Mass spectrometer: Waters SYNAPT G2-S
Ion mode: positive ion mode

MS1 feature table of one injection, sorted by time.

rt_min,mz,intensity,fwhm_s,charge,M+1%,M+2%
14.19,110.960,2.8e2,36,-,-,-
14.19,131.965,2.2e2,23,-,-,-
14.19,240.391,2.1e2,28,-,-,-
14.19,359.829,1.9e2,35,-,-,-
14.19,216.941,1.8e2,31,-,-,-
14.24,197.908,8.5e2,25,-,-,-
14.24,159.957,7.2e2,64,-,-,-
14.24,169.933,5.3e2,69,-,-,-
14.24,192.931,4.1e2,44,-,-,-
14.24,168.924,2.6e2,43,-,-,-
14.24,335.855,2.0e2,36,-,-,-
14.32,188.937,6.1e2,33,-,-,-
14.32,191.917,3.2e2,28,-,-,-
14.32,369.833,1.7e2,52,-,-,-
14.32,183.063,1.5e2,33,-,-,-
14.38,220.927,3.6e2,41,-,-,-
14.38,292.104,2.9e2,52,-,-,-
14.38,131.971,2.7e2,15,-,-,-
14.38,806.570,2.3e2,41,-,-,-
14.38,404.776,2.0e2,40,-,-,-
14.46,210.930,3.7e2,59,-,-,-
14.46,270.889,2.4e2,41,-,-,-
14.46,287.922,2.2e2,48,-,-,-
14.46,143.968,1.2e2,35,-,-,-
14.52,138.973,3.4e2,28,-,-,-
14.57,161.096,3.4e2,36,-,-,-
14.57,295.871,1.7e2,33,-,-,-
14.65,174.938,2.9e2,48,-,-,-
14.71,140.973,1.9e2,24,-,-,-
